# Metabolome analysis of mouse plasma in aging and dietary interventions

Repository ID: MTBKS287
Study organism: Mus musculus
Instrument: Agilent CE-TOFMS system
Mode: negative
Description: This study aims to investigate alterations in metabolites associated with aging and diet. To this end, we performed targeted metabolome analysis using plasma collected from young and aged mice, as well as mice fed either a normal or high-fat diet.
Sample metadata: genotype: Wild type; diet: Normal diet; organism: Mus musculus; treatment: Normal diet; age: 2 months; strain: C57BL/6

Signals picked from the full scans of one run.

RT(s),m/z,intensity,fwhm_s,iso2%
7,61.646,1.6e3,8,-
8,60.184,6.7e3,5,-
8,58.820,4.2e3,5,-
9,91.004,7.1e3,436,-
10,118.964,1.6e3,3,-
12,59.864,8.9e3,5,-
12,60.346,4.9e3,7,-
12,683.010,1.6e3,104,-
12,120.338,5.0e3,7,-
12,118.933,1.8e3,7,-
13,61.778,1.5e3,6,-
13,61.856,1.4e3,8,-
14,120.984,2.5e3,5,-
16,120.728,3.1e3,7,-
16,77.024,1.7e3,7,-
16,120.498,4.0e3,6,-
16,60.609,3.8e3,5,-
16,92.291,3.2e3,5,-
16,120.830,2.8e3,5,-
18,73.030,1.3e3,77,-
18,60.636,3.4e3,6,-
19,60.166,6.8e3,14,-
19,106.025,2.2e3,30,-
19,72.994,1.7e3,9,-
19,121.605,1.6e3,4,-
20,60.202,6.2e3,3,-
20,118.534,1.9e3,7,-
21,92.425,2.4e3,4,-
21,118.730,1.8e3,8,-
22,58.892,4.3e3,6,-
22,61.358,2.0e3,3,-
22,120.907,2.6e3,7,-
22,61.203,2.2e3,6,-
22,61.756,1.5e3,6,-
23,60.184,6.7e3,9,-
23,60.220,6.2e3,6,-
23,58.847,4.3e3,4,-
23,58.678,4.2e3,4,-
23,120.875,2.7e3,7,-
23,94.991,1.5e3,23,-
24,118.097,1.9e3,7,-
24,120.651,3.3e3,7,-
25,120.459,4.3e3,5,-
25,60.826,2.7e3,5,-
25,118.698,1.9e3,6,-
26,60.768,3.0e3,5,-
26,123.993,2.6e3,9,-
26,91.033,2.3e3,7,-
27,61.856,1.5e3,7,-
28,120.281,5.4e3,5,-
28,60.283,5.5e3,4,-
30,60.953,2.5e3,10,-
30,58.937,4.6e3,7,-
30,58.811,4.3e3,11,-
30,121.822,1.4e3,7,-
32,89.024,1.4e3,14,-
32,121.137,2.7e3,9,-
32,61.445,1.9e3,5,-
33,194.984,2.5e3,6,-
34,60.166,6.9e3,23,-
34,120.843,2.7e3,5,-
34,72.995,1.6e3,15,-
34,94.996,1.5e3,5,-
34,121.336,2.1e3,8,-
34,121.868,1.4e3,7,-
36,134.044,2.7e3,26,-
36,92.314,2.9e3,5,-
36,120.997,2.3e3,4,-
36,61.925,1.3e3,5,-
37,61.208,2.3e3,7,-
38,58.695,4.2e3,6,-
38,61.336,2.1e3,5,-
38,61.377,2.0e3,7,-
38,61.399,1.8e3,5,-
38,58.945,4.7e3,11,-
38,60.410,4.5e3,7,-
38,60.835,2.9e3,6,-
38,94.991,1.6e3,7,-
39,60.184,6.6e3,15,-
39,682.023,1.6e3,48,-
40,61.190,2.3e3,11,-
40,61.235,2.2e3,5,-
40,61.636,1.6e3,7,-
40,92.218,4.2e3,5,-
40,120.510,3.9e3,9,-
41,60.121,8.6e3,8,-
41,60.532,3.9e3,7,-
41,121.136,2.9e3,5,-
42,61.500,1.7e3,3,-
43,60.283,5.7e3,6,-
43,121.971,1.3e3,6,-
44,60.491,4.1e3,5,-
44,124.036,3.6e3,19,-
44,344.977,1.6e3,81,-
44,60.881,2.6e3,9,-
44,92.481,2.1e3,6,-
45,123.993,2.2e3,12,-
46,60.650,3.4e3,5,-
46,120.868,2.8e3,3,-
46,194.983,2.7e3,7,-
46,61.158,2.3e3,5,-
46,61.363,1.9e3,7,-
46,92.581,1.7e3,5,-
46,60.148,7.1e3,5,-
47,92.225,4.5e3,6,-
47,61.491,1.7e3,7,-
47,121.752,1.4e3,5,-
48,121.252,2.2e3,7,-
48,92.638,1.5e3,7,-
48,92.364,2.8e3,6,-
48,118.501,1.8e3,5,-
49,60.944,2.6e3,7,-
49,118.413,2.0e3,5,-
49,94.992,1.5e3,6,-
50,58.678,3.9e3,6,-
50,61.194,2.4e3,6,-
50,106.021,2.2e3,7,-
50,60.129,8.7e3,4,-
51,121.496,1.7e3,9,-
52,60.274,5.5e3,5,-
52,62.121,1.3e3,7,-
52,120.549,3.6e3,6,-
52,134.044,2.6e3,6,-
52,682.029,1.5e3,7,-
53,194.983,2.6e3,7,-
53,134.047,2.4e3,5,-
53,121.727,1.4e3,5,-
54,61.948,1.4e3,5,-
55,60.464,4.2e3,6,-
55,61.527,1.8e3,8,-
56,60.754,2.9e3,4,-
56,120.881,2.5e3,8,-
56,120.977,2.4e3,5,-
56,61.618,1.6e3,4,-
56,60.940,2.6e3,11,-
57,92.313,3.3e3,10,-
57,61.153,2.5e3,7,-
57,121.252,2.2e3,7,-
57,77.023,1.5e3,11,-
58,61.258,2.2e3,7,-
58,118.933,1.9e3,6,-
58,61.746,1.5e3,6,-
58,118.349,1.9e3,9,-
58,75.983,1.7e3,4,-
59,119.815,8.6e3,7,-
59,60.269,5.7e3,4,-
59,194.988,2.5e3,3,-
59,106.025,2.2e3,15,-
60,61.094,3.0e3,5,-
60,60.808,2.9e3,6,-
60,294.988,1.9e3,5,-
60,120.600,3.6e3,6,-
60,121.759,1.5e3,6,-
62,120.779,2.9e3,7,-
62,118.692,1.7e3,4,-
62,60.166,6.7e3,4,-
63,59.859,9.0e3,6,-
63,194.984,3.1e3,9,-
63,134.044,2.7e3,26,-
64,120.242,5.7e3,5,-
64,121.650,1.5e3,7,-
64,60.441,4.4e3,7,-
64,92.335,3.2e3,7,-
64,61.664,1.6e3,5,-
65,60.419,4.6e3,5,-
65,58.847,4.2e3,5,-
65,92.414,2.6e3,5,-
65,120.984,2.4e3,5,-
65,94.996,1.4e3,3,-
66,92.291,3.5e3,11,-
66,92.447,2.3e3,6,-
66,92.643,1.5e3,5,-
66,66.000,1.4e3,21,-
66,62.103,1.3e3,5,-
66,58.883,4.1e3,7,-
66,123.989,2.5e3,14,-
66,60.899,2.5e3,5,-
66,61.618,1.6e3,5,-
68,60.166,6.8e3,9,-
68,60.211,6.1e3,5,-
68,60.627,3.4e3,5,-
68,60.835,2.8e3,6,-
68,60.854,2.7e3,5,-
68,60.954,2.5e3,5,-
68,121.188,2.3e3,14,-
70,91.037,2.2e3,7,-
70,123.993,2.1e3,7,-
70,118.204,2.0e3,6,-
71,120.242,5.7e3,7,-
71,124.039,3.5e3,5,-
71,121.791,1.5e3,6,-
72,119.771,9.0e3,7,-
72,60.121,8.8e3,5,-
72,60.473,4.1e3,3,-
72,194.989,2.8e3,9,-
73,58.972,4.3e3,6,-
74,60.940,2.3e3,6,-
74,118.185,2.0e3,6,-
74,118.819,1.7e3,7,-
74,117.958,1.6e3,5,-
